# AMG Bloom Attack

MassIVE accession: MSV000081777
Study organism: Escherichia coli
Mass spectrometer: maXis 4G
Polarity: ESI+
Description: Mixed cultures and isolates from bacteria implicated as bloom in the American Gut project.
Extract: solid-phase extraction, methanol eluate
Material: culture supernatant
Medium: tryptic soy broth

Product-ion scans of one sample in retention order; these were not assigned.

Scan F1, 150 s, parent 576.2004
576.200 , 1.000
462.169 , 0.072
461.166 , 0.296
439.177 , 0.073
327.125 , 0.140
326.122 , 0.856
252.087 , 0.112
251.084 , 0.830
229.094 , 0.076
224.099 , 0.065
223.096 , 0.593
211.088 , 0.470
183.101 , 0.367
178.086 , 0.481
138.029 , 0.065
116.039 , 0.172
110.042 , 0.586
86.073 , 0.056

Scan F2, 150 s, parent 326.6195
310.132 , 0.130
245.064 , 0.082
244.065 , 1.000
227.043 , 0.136
213.103 , 0.172
211.088 , 0.035
198.074 , 0.033
197.076 , 0.156
191.096 , 0.056
185.115 , 0.377
169.089 , 0.252
147.038 , 0.217
130.015 , 0.136
128.073 , 0.102
116.039 , 0.031
115.055 , 0.033
86.073 , 0.335
84.022 , 0.064

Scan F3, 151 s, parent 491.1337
263.056 , 0.071
236.073 , 0.025
235.070 , 0.186
230.085 , 0.201
229.083 , 1.000
137.035 , 0.025
136.033 , 0.307
119.011 , 0.023

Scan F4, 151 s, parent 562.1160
562.119 , 0.035
361.084 , 0.027
360.082 , 0.160
316.034 , 0.119
244.053 , 0.028
230.085 , 0.128
230.043 , 0.023
229.083 , 1.000
226.048 , 0.039
211.076 , 0.028
203.038 , 0.096
185.034 , 0.102
183.092 , 0.026
175.053 , 0.065
141.022 , 0.036
130.045 , 0.079
104.020 , 0.140
86.069 , 0.033

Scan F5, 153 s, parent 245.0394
245.039 , 1.000
218.056 , 0.014
217.055 , 0.157
200.034 , 0.015
172.049 , 0.088
155.020 , 0.052
154.017 , 0.568
153.008 , 0.077
148.020 , 0.021
137.023 , 0.013
131.001 , 0.024
126.031 , 0.026
125.024 , 0.023
121.039 , 0.036
120.037 , 0.417
105.032 , 0.019
103.017 , 0.013
98.023 , 0.053

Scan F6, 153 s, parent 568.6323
468.077 , 0.059
340.080 , 0.021
339.080 , 0.079
329.062 , 0.027
231.031 , 0.110
230.030 , 1.000
227.038 , 0.025
226.036 , 0.239
214.077 , 0.025
213.009 , 0.094
198.052 , 0.076
197.056 , 0.036
183.082 , 0.026
133.012 , 0.040
129.055 , 0.088
115.044 , 0.050
86.065 , 0.052
84.050 , 0.040

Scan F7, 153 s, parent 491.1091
263.043 , 0.049
246.042 , 0.020
245.040 , 0.094
235.059 , 0.102
230.074 , 0.115
229.071 , 1.000
137.028 , 0.027
136.026 , 0.288
120.036 , 0.036

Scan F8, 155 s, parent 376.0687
376.069 , 0.240
245.027 , 0.162
244.029 , 0.022
230.063 , 0.102
229.060 , 1.000
218.046 , 0.022
217.044 , 0.166
185.088 , 0.025
183.073 , 0.040
120.030 , 0.325
116.023 , 0.030
86.060 , 0.060

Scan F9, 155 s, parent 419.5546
399.038 , 0.122
366.068 , 0.051
365.069 , 0.264
338.091 , 0.072
337.084 , 0.317
252.030 , 0.130
245.027 , 0.115
231.020 , 0.090
230.018 , 1.000
217.044 , 0.189
213.000 , 0.137
183.073 , 0.132
155.017 , 0.263
133.005 , 0.051
127.033 , 0.097
120.031 , 0.078
116.023 , 0.039
86.061 , 0.052

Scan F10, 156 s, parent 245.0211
245.021 , 1.000
217.038 , 0.086
172.036 , 0.036
154.005 , 0.276
152.998 , 0.032
130.993 , 0.010
125.016 , 0.010
121.031 , 0.038
120.028 , 0.491
103.008 , 0.010
98.017 , 0.088

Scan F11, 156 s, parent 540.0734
537.072 , 0.069
418.055 , 0.060
409.066 , 0.078
316.048 , 0.077
312.056 , 0.054
308.062 , 0.088
294.052 , 0.057
228.034 , 0.200
216.047 , 0.107
215.044 , 1.000
211.051 , 0.135
201.053 , 0.079
200.051 , 0.745
183.069 , 0.163
183.032 , 0.074
155.049 , 0.143
141.040 , 0.080
86.058 , 0.224

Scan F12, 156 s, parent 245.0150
245.015 , 1.000
218.037 , 0.009
217.033 , 0.081
172.031 , 0.031
154.002 , 0.195
152.995 , 0.027
148.005 , 0.009
130.989 , 0.013
121.028 , 0.028
120.025 , 0.418
103.006 , 0.012
98.014 , 0.071

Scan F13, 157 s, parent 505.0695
277.027 , 0.035
249.045 , 0.113
230.051 , 0.120
230.008 , 0.068
229.049 , 1.000
136.012 , 0.192
86.056 , 0.070

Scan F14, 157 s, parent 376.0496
376.049 , 0.260
251.032 , 0.031
245.016 , 0.175
230.052 , 0.107
229.049 , 1.000
223.051 , 0.024
218.040 , 0.021
217.033 , 0.159
213.056 , 0.021
185.077 , 0.023
183.065 , 0.034
121.027 , 0.029
120.025 , 0.433
116.016 , 0.030
110.020 , 0.053
103.006 , 0.033
86.056 , 0.064

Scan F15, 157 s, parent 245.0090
245.008 , 1.000
217.026 , 0.109
200.008 , 0.042
173.024 , 0.032
172.029 , 0.097
170.014 , 0.027
154.996 , 0.045
153.999 , 0.493
152.991 , 0.044
149.008 , 0.017
130.988 , 0.016
126.019 , 0.020
125.007 , 0.017
121.026 , 0.058
120.023 , 0.716
103.000 , 0.031
98.011 , 0.136
93.024 , 0.020

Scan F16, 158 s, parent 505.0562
339.038 , 0.021
277.021 , 0.030
249.039 , 0.119
231.004 , 0.021
230.046 , 0.114
230.001 , 0.169
229.043 , 1.000
226.007 , 0.051
212.983 , 0.038
197.032 , 0.023
183.060 , 0.022
136.008 , 0.185
120.021 , 0.023
86.055 , 0.084

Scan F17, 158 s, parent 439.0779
439.078 , 0.587
326.050 , 0.347
325.073 , 0.072
324.071 , 0.416
229.042 , 0.550
213.054 , 0.107
212.045 , 0.082
211.041 , 1.000
184.063 , 0.058
183.060 , 0.665
155.006 , 0.173
136.008 , 0.068
127.024 , 0.088
120.021 , 0.115
116.014 , 0.313
110.017 , 0.080
98.012 , 0.082
86.054 , 0.635

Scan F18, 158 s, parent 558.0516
361.015 , 0.212
360.013 , 1.000
296.049 , 0.021
264.010 , 0.050
263.008 , 0.314
199.045 , 0.034
171.064 , 0.044
125.992 , 0.025
98.011 , 0.024

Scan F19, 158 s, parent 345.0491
252.027 , 0.093
251.025 , 0.797
234.006 , 0.054
230.044 , 0.053
229.040 , 0.642
224.048 , 0.060
223.044 , 0.538
217.040 , 0.065
211.039 , 0.045
206.026 , 0.037
183.057 , 0.053
178.045 , 0.274
165.978 , 0.094
137.997 , 0.054
116.012 , 0.318
111.017 , 0.053
110.016 , 1.000
86.053 , 0.221

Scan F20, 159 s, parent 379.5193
344.010 , 0.708
326.008 , 0.184
268.031 , 0.602
245.006 , 0.833
229.004 , 0.371
226.989 , 0.526
218.028 , 0.131
217.025 , 0.949
199.009 , 0.343
194.027 , 0.159
183.021 , 0.180
171.027 , 0.472
169.013 , 0.150
143.046 , 0.732
120.021 , 0.528
118.027 , 1.000
102.003 , 0.583
84.002 , 0.198

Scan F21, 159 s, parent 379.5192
344.010 , 0.635
326.010 , 0.192
268.032 , 0.451
246.008 , 0.149
245.006 , 0.784
229.003 , 0.348
226.989 , 0.518
219.040 , 0.167
217.025 , 0.888
199.009 , 0.243
194.026 , 0.130
183.021 , 0.199
171.026 , 0.395
143.047 , 0.595
120.020 , 0.393
118.027 , 1.000
102.003 , 0.466
84.002 , 0.244

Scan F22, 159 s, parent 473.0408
473.040 , 0.057
376.036 , 0.061
245.007 , 0.121
230.043 , 0.110
229.041 , 1.000
218.028 , 0.022
217.025 , 0.180
120.020 , 0.070

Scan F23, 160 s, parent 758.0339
758.034 , 0.734
589.013 , 0.292
588.012 , 0.917
415.028 , 0.114
387.048 , 0.056
345.013 , 0.164
344.011 , 1.000
268.032 , 0.081
247.006 , 0.064
245.006 , 0.153
229.004 , 0.199
226.990 , 0.312
217.025 , 0.310
199.008 , 0.295
183.022 , 0.070
171.027 , 0.070
169.013 , 0.052
120.021 , 0.084

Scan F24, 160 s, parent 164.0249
164.025 , 0.302
123.039 , 0.030
122.035 , 0.391
106.020 , 0.056
105.017 , 1.000
103.001 , 0.035
79.015 , 0.036

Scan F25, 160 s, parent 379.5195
344.009 , 0.589
268.032 , 0.571
245.006 , 0.697
229.041 , 0.202
229.006 , 0.363
226.989 , 0.733
217.026 , 0.823
199.012 , 0.185
183.020 , 0.215
171.027 , 0.387
144.050 , 0.185
143.045 , 0.634
120.021 , 0.340
118.027 , 1.000
116.010 , 0.181
102.004 , 0.425
86.054 , 0.199
84.002 , 0.293

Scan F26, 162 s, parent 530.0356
530.036 , 0.128
399.007 , 0.041
376.038 , 0.072
303.003 , 0.026
302.000 , 0.099
283.998 , 0.032
274.020 , 0.039
230.044 , 0.115
229.041 , 1.000
155.004 , 0.225
127.023 , 0.242
120.020 , 0.059

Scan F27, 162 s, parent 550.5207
399.005 , 0.044
366.041 , 0.044
365.038 , 0.196
337.057 , 0.143
263.009 , 0.092
252.010 , 0.046
245.007 , 0.097
235.027 , 0.164
231.002 , 0.098
229.999 , 1.000
217.026 , 0.158
212.981 , 0.111
183.058 , 0.101
155.004 , 0.220
136.008 , 0.319
132.994 , 0.055
127.023 , 0.066
120.021 , 0.045

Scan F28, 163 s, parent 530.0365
530.036 , 0.126
399.012 , 0.025
376.038 , 0.075
302.001 , 0.110
283.999 , 0.028
274.020 , 0.037
230.044 , 0.132
229.041 , 1.000
217.027 , 0.027
183.058 , 0.021
156.005 , 0.029
155.005 , 0.271
127.022 , 0.220
120.021 , 0.073
86.054 , 0.024

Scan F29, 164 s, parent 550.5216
399.007 , 0.040
366.040 , 0.048
365.039 , 0.188
337.058 , 0.127
263.009 , 0.094
252.009 , 0.053
245.008 , 0.084
235.027 , 0.162
231.002 , 0.117
230.000 , 1.000
217.027 , 0.140
212.982 , 0.112
183.059 , 0.089
155.005 , 0.181
136.008 , 0.289
132.994 , 0.046
127.022 , 0.049
120.021 , 0.052

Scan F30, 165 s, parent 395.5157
317.988 , 0.150
260.998 , 0.231
245.006 , 0.427
233.014 , 0.263
229.041 , 0.534
228.990 , 0.268
217.027 , 0.453
216.990 , 0.297
202.980 , 0.172
177.999 , 0.133
165.980 , 0.152
155.004 , 0.262
145.005 , 0.400
144.009 , 0.141
136.008 , 1.000
120.020 , 0.534
116.014 , 0.185
86.053 , 0.365

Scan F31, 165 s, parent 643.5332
584.038 , 0.145
583.038 , 0.373
455.040 , 0.172
345.016 , 0.158
344.012 , 1.000
342.014 , 0.242
279.035 , 0.112
245.005 , 0.146
229.005 , 0.105
226.991 , 0.297
217.026 , 0.156
216.018 , 0.260
199.010 , 0.159
198.015 , 0.161
195.015 , 0.121
180.014 , 0.110
120.021 , 0.245
86.054 , 0.146

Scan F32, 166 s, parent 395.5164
317.990 , 0.309
302.000 , 0.214
260.989 , 0.226
245.009 , 0.376
233.015 , 0.448
229.043 , 0.856
228.986 , 0.269
227.007 , 0.192
217.025 , 0.220
216.986 , 0.232
183.058 , 0.256
145.003 , 0.283
136.008 , 1.000
129.999 , 0.209
120.020 , 0.506
116.011 , 0.400
110.015 , 0.425
86.055 , 0.461

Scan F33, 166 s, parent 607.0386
594.038 , 0.069
376.039 , 0.041
365.040 , 0.112
337.056 , 0.099
252.010 , 0.044
245.007 , 0.085
231.002 , 0.092
230.000 , 1.000
217.027 , 0.153
213.055 , 0.133
212.982 , 0.084
185.073 , 0.126
183.059 , 0.143
155.005 , 0.215
136.008 , 0.250
127.023 , 0.046
120.021 , 0.071
86.053 , 0.095

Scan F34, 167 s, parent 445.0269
400.008 , 0.081
399.007 , 0.316
384.043 , 0.116
383.041 , 0.504
286.036 , 0.128
263.009 , 0.190
245.009 , 0.243
236.030 , 0.078
235.028 , 0.535
230.043 , 0.073
229.042 , 0.636
217.026 , 0.245
155.005 , 0.216
137.010 , 0.075
136.008 , 1.000
127.023 , 0.126
120.021 , 0.115
86.054 , 0.059

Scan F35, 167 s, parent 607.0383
594.034 , 0.088
365.039 , 0.116
337.059 , 0.101
287.010 , 0.098
259.029 , 0.131
245.009 , 0.074
231.002 , 0.108
230.001 , 1.000
217.026 , 0.121
213.055 , 0.140
212.982 , 0.084
185.073 , 0.117
183.059 , 0.118
155.005 , 0.163
136.008 , 0.244
132.997 , 0.048
120.021 , 0.056
86.053 , 0.076

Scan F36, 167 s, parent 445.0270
400.010 , 0.073
399.007 , 0.261
384.044 , 0.113
383.042 , 0.542
286.036 , 0.129
263.011 , 0.156
245.008 , 0.245
236.031 , 0.092
235.028 , 0.535
230.046 , 0.077
229.042 , 0.563
217.027 , 0.257
155.005 , 0.184
137.012 , 0.080
136.008 , 1.000
127.024 , 0.108
120.021 , 0.101
86.053 , 0.072

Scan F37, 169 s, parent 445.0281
400.009 , 0.079
399.008 , 0.349
384.045 , 0.128
383.042 , 0.570
286.037 , 0.151
263.011 , 0.164
245.009 , 0.207
236.032 , 0.097
235.030 , 0.600
230.046 , 0.102
229.043 , 0.681
217.028 , 0.265
155.004 , 0.178
137.011 , 0.090
136.008 , 1.000
127.024 , 0.106
120.023 , 0.102
86.054 , 0.069

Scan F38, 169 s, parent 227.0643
227.065 , 1.000
207.996 , 0.033
199.083 , 0.166
182.062 , 0.228
171.029 , 0.033
154.124 , 0.028
154.083 , 0.187
154.039 , 0.028
137.047 , 0.041
115.038 , 0.035
114.039 , 0.123
108.028 , 0.030
100.029 , 0.035
98.044 , 0.053
87.059 , 0.057
86.054 , 0.692
85.885 , 0.035
83.044 , 0.028

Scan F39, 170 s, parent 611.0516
584.044 , 0.050
583.042 , 0.149
425.058 , 0.048
395.075 , 0.081
342.014 , 0.065
296.053 , 0.129
295.046 , 0.057
245.997 , 0.135
244.994 , 1.000
230.001 , 0.044
217.027 , 0.056
197.032 , 0.156
195.018 , 0.046
169.050 , 0.129
120.022 , 0.057
101.021 , 0.074
86.054 , 0.115
84.003 , 0.049

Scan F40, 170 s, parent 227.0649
227.065 , 1.000
200.088 , 0.030
199.080 , 0.169
184.065 , 0.021
183.073 , 0.035
182.064 , 0.220
182.030 , 0.021
180.991 , 0.017
155.091 , 0.031
154.083 , 0.137
143.047 , 0.024
115.038 , 0.028
114.038 , 0.064
112.056 , 0.018
112.038 , 0.018
86.053 , 0.689
84.039 , 0.057
80.991 , 0.015

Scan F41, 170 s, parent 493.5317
399.002 , 0.188
365.037 , 0.162
360.010 , 0.085
337.058 , 0.198
263.011 , 0.190
252.009 , 0.093
245.009 , 0.073
235.029 , 0.245
229.044 , 0.137
217.027 , 0.210
183.063 , 0.167
155.007 , 0.255
136.008 , 0.540
127.023 , 0.084
120.022 , 0.076
117.016 , 0.099
116.013 , 1.000
86.053 , 0.197

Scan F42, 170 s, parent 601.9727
486.968 , 0.280
458.980 , 0.310
361.020 , 0.201
360.017 , 0.966
339.966 , 0.784
274.005 , 0.167
263.010 , 0.228
245.006 , 0.625
230.002 , 0.197
229.044 , 0.280
217.028 , 1.000
166.999 , 0.332
160.974 , 0.161
159.971 , 0.277
136.008 , 0.206
120.022 , 0.460
116.013 , 0.600
86.055 , 0.143

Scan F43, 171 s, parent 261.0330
261.033 , 0.888
234.056 , 0.035
233.051 , 0.239
217.038 , 0.022
216.033 , 0.160
188.051 , 0.169
170.024 , 0.031
136.007 , 0.025
132.016 , 0.026
121.025 , 0.086
120.022 , 1.000
114.035 , 0.036
113.985 , 0.056
112.979 , 0.031
105.018 , 0.070
103.005 , 0.032
91.008 , 0.021
86.054 , 0.291

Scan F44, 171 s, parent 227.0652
227.065 , 1.000
212.994 , 0.017
200.971 , 0.021
199.083 , 0.097
183.099 , 0.016
183.062 , 0.043
182.068 , 0.115
182.027 , 0.026
163.030 , 0.023
155.091 , 0.020
154.993 , 0.020
154.084 , 0.132
138.050 , 0.018
115.037 , 0.022
114.036 , 0.123
98.049 , 0.077
87.058 , 0.059
86.054 , 0.372

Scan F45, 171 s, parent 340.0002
340.001 , 1.000
325.051 , 0.016
235.013 , 0.064
234.010 , 0.701
233.968 , 0.016
233.003 , 0.066
218.993 , 0.054
217.983 , 0.021
212.016 , 0.039
206.029 , 0.047
190.004 , 0.033
177.004 , 0.023
167.972 , 0.116
149.035 , 0.015
137.003 , 0.034
135.996 , 0.024
108.016 , 0.016
106.996 , 0.085

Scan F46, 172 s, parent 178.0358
178.036 , 0.637
123.039 , 0.060
122.036 , 0.824
106.022 , 0.059
105.018 , 1.000
79.015 , 0.021

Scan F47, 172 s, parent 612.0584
583.044 , 0.185
344.015 , 0.326
342.017 , 0.121
288.014 , 0.101
287.011 , 0.692
259.029 , 0.305
244.997 , 0.293
226.992 , 0.126
217.028 , 0.151
199.047 , 0.303
199.011 , 0.111
197.032 , 0.082
174.984 , 0.119
173.981 , 1.000
171.067 , 0.182
169.051 , 0.080
120.022 , 0.130
86.054 , 0.086

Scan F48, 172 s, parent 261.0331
261.034 , 0.655
233.051 , 0.170
217.034 , 0.027
216.030 , 0.113
188.052 , 0.262
170.022 , 0.027
148.009 , 0.024
132.018 , 0.032
130.003 , 0.038
121.025 , 0.025
120.022 , 1.000
116.999 , 0.027
114.036 , 0.040
112.979 , 0.049
105.016 , 0.023
103.006 , 0.033
91.010 , 0.028
86.054 , 0.360

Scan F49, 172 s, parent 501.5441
407.993 , 0.092
399.009 , 0.252
384.049 , 0.105
383.043 , 0.486
376.040 , 0.080
286.036 , 0.166
245.008 , 0.209
230.046 , 0.144
229.044 , 1.000
217.028 , 0.270
213.057 , 0.422
185.075 , 0.537
183.060 , 0.079
155.007 , 0.219
136.009 , 0.599
127.024 , 0.106
120.022 , 0.147
86.054 , 0.556

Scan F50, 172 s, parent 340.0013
340.002 , 0.744
325.043 , 0.229
235.016 , 0.070
234.011 , 0.627
233.002 , 0.078
222.979 , 0.067
218.994 , 0.063
213.017 , 0.143
212.015 , 1.000
197.011 , 0.079
194.997 , 0.180
185.016 , 0.338
168.000 , 0.067
167.972 , 0.135
156.003 , 0.060
116.014 , 0.743
106.995 , 0.122
86.053 , 0.151

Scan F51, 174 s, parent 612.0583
583.042 , 0.189
344.017 , 0.299
342.018 , 0.158
287.012 , 0.864
259.030 , 0.420
245.000 , 0.325
230.003 , 0.170
229.046 , 0.108
226.991 , 0.100
217.028 , 0.152
199.049 , 0.235
183.060 , 0.104
174.983 , 0.107
173.982 , 1.000
171.066 , 0.172
169.053 , 0.086
120.024 , 0.206
86.054 , 0.203

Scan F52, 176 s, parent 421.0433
419.011 , 0.024
229.047 , 0.030
216.038 , 0.091
215.036 , 0.593
208.015 , 0.098
207.013 , 1.000
179.032 , 0.122
169.055 , 0.022
166.014 , 0.020
152.054 , 0.063
151.050 , 0.714
136.036 , 0.034
116.013 , 0.020

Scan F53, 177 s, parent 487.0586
487.059 , 0.398
441.075 , 0.054
375.032 , 0.093
374.029 , 0.500
370.041 , 0.049
274.031 , 0.065
273.029 , 0.492
272.032 , 0.052
257.006 , 0.043
245.048 , 0.211
229.023 , 0.125
216.040 , 0.112
215.035 , 1.000
189.056 , 0.043
188.053 , 0.403
132.016 , 0.256
120.021 , 0.051
116.013 , 0.052

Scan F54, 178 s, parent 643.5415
584.049 , 0.146
583.047 , 0.471
455.049 , 0.227
345.017 , 0.131
344.017 , 1.000
342.017 , 0.167
245.012 , 0.159
241.039 , 0.102
229.008 , 0.107
226.993 , 0.398
217.028 , 0.088
199.013 , 0.170
195.020 , 0.110
125.996 , 0.086
120.022 , 0.174
101.021 , 0.092
86.054 , 0.109
84.004 , 0.091

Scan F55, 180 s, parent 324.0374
324.037 , 1.000
225.016 , 0.020
207.013 , 0.225
194.036 , 0.017
180.034 , 0.037
179.033 , 0.376
179.000 , 0.029
177.992 , 0.017
168.000 , 0.016
167.037 , 0.016
164.014 , 0.016
151.051 , 0.129
151.015 , 0.037
150.006 , 0.112
138.014 , 0.022
137.005 , 0.082
121.016 , 0.032
109.021 , 0.020

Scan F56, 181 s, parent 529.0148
380.986 , 0.027
379.981 , 0.129
283.976 , 0.103
282.973 , 0.529
255.995 , 0.136
254.991 , 1.000
230.050 , 0.034
229.046 , 0.213
228.014 , 0.100
227.010 , 0.781
157.983 , 0.036
131.004 , 0.031
130.003 , 0.413

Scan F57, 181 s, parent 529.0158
380.978 , 0.031
379.980 , 0.102
319.022 , 0.022
283.978 , 0.096
282.973 , 0.497
255.993 , 0.139
254.992 , 1.000
230.048 , 0.023
229.045 , 0.222
228.013 , 0.113
227.010 , 0.634
209.011 , 0.030
183.065 , 0.020
157.984 , 0.020
131.005 , 0.027
130.002 , 0.426
116.018 , 0.028

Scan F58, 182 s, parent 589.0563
346.972 , 0.109
327.057 , 0.152
326.053 , 1.000
318.994 , 0.161
265.011 , 0.062
264.007 , 0.274
244.996 , 0.087
236.027 , 0.412
230.048 , 0.066
229.045 , 0.405
219.009 , 0.254
215.041 , 0.058
184.991 , 0.056
183.988 , 0.421
162.973 , 0.185
151.962 , 0.113
150.978 , 0.313
86.055 , 0.062

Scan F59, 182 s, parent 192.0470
192.047 , 1.000
123.041 , 0.052
122.038 , 0.799
106.022 , 0.060
105.020 , 0.809
103.005 , 0.045
79.016 , 0.041

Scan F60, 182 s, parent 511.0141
379.978 , 0.098
283.976 , 0.131
282.976 , 0.536
255.994 , 0.172
254.993 , 1.000
230.059 , 0.044
229.045 , 0.279
228.011 , 0.138
227.012 , 0.608
223.005 , 0.037
217.032 , 0.053
209.004 , 0.042
157.984 , 0.040
130.003 , 0.491
120.021 , 0.072
116.015 , 0.039
86.056 , 0.037
84.006 , 0.044

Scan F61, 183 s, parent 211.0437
211.044 , 1.000
194.961 , 0.059
193.995 , 0.071
193.028 , 0.042
184.977 , 0.062
183.989 , 0.039
183.054 , 0.059
171.112 , 0.049
151.012 , 0.081
150.005 , 0.047
146.027 , 0.062
140.964 , 0.042
133.942 , 0.059
114.036 , 0.047
107.993 , 0.084
98.015 , 0.039
86.053 , 0.177
79.017 , 0.049

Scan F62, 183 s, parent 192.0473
192.047 , 1.000
123.041 , 0.047
122.038 , 0.771
106.023 , 0.049
105.020 , 0.892
103.005 , 0.031
79.016 , 0.037

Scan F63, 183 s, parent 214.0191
214.019 , 1.000
195.040 , 0.029
190.986 , 0.015
187.033 , 0.029
185.078 , 0.056
182.982 , 0.022
181.044 , 0.034
169.001 , 0.041
161.933 , 0.027
144.996 , 0.022
119.010 , 0.029
114.957 , 0.033
106.998 , 0.027

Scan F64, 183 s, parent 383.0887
193.050 , 0.103
192.048 , 1.000
122.038 , 0.197
105.020 , 0.171

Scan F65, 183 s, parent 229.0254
229.027 , 0.950
215.001 , 0.077
211.016 , 0.109
184.989 , 0.053
183.005 , 0.061
181.005 , 0.143
148.995 , 0.122
148.966 , 0.048
148.005 , 1.000
144.011 , 0.096
138.010 , 0.053
137.001 , 0.053
119.988 , 0.090
117.010 , 0.080
107.993 , 0.639
107.924 , 0.064
93.988 , 0.096
80.012 , 0.066

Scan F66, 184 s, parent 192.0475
192.048 , 1.000
123.041 , 0.041
122.038 , 0.738
106.022 , 0.050
105.020 , 0.766
103.005 , 0.022
88.034 , 0.021
79.017 , 0.027

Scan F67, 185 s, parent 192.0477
192.048 , 1.000
123.041 , 0.048
122.038 , 0.805
106.023 , 0.059
105.020 , 0.823
103.005 , 0.030
88.033 , 0.018
79.016 , 0.019

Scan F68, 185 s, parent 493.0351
493.037 , 0.114
447.051 , 0.117
394.018 , 0.046
377.006 , 0.073
376.012 , 0.183
348.027 , 0.224
280.005 , 0.072
279.005 , 0.680
270.022 , 0.058
269.023 , 0.112
251.017 , 0.074
223.039 , 0.594
215.037 , 0.095
195.028 , 0.144
194.025 , 1.000
137.988 , 0.064
124.014 , 0.080
116.015 , 0.056

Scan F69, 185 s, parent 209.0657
209.066 , 1.000
192.070 , 0.069
191.064 , 0.298
180.069 , 0.034
179.070 , 0.084
154.033 , 0.034
153.028 , 0.527
149.041 , 0.039
147.025 , 0.032
135.026 , 0.102
134.018 , 0.054
122.026 , 0.051
115.056 , 0.046
109.007 , 0.033
108.025 , 0.040
98.929 , 0.036
98.015 , 0.029
94.024 , 0.032

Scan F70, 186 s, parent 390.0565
390.055 , 0.489
278.028 , 0.169
277.025 , 1.000
273.031 , 0.336
246.053 , 0.040
245.050 , 0.309
231.040 , 0.036
217.069 , 0.039
189.059 , 0.096
188.055 , 0.931
143.019 , 0.043
133.021 , 0.047
132.018 , 0.380
130.004 , 0.092
120.025 , 0.173
117.001 , 0.045
105.021 , 0.058
86.057 , 0.064

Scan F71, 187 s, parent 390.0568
390.055 , 0.454
278.028 , 0.168
277.025 , 1.000
273.032 , 0.365
245.049 , 0.299
231.042 , 0.098
217.070 , 0.077
189.058 , 0.106
188.055 , 0.866
143.014 , 0.042
132.018 , 0.432
131.012 , 0.038
130.003 , 0.065
120.023 , 0.274
119.017 , 0.039
117.003 , 0.060
105.020 , 0.046
86.056 , 0.058

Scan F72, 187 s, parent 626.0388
511.030 , 0.094
398.999 , 0.108
397.996 , 0.506
327.056 , 0.096
326.055 , 0.598
301.990 , 0.074
300.989 , 0.498
274.010 , 0.121
273.007 , 1.000
229.046 , 0.077
211.045 , 0.500
205.959 , 0.479
187.957 , 0.135
183.063 , 0.303
178.981 , 0.077
177.977 , 0.588
159.975 , 0.129
116.016 , 0.134

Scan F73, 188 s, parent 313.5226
301.991 , 0.033
300.989 , 0.428
274.006 , 0.084
273.007 , 1.000
255.004 , 0.064
230.979 , 0.032
206.963 , 0.078
205.959 , 0.537
204.976 , 0.069
187.958 , 0.095
183.063 , 0.069
178.979 , 0.109
177.978 , 0.891
160.977 , 0.031
159.975 , 0.196
131.994 , 0.072
116.016 , 0.673
86.056 , 0.211

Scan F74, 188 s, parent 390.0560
390.060 , 0.216
278.033 , 0.088
277.025 , 1.000
273.031 , 0.161
264.978 , 0.072
245.047 , 0.103
233.019 , 0.136
205.049 , 0.073
189.055 , 0.107
188.056 , 0.620
169.050 , 0.069
148.011 , 0.059
144.011 , 0.067
133.016 , 0.062
132.017 , 0.582
130.003 , 0.069
120.022 , 0.177
86.057 , 0.084
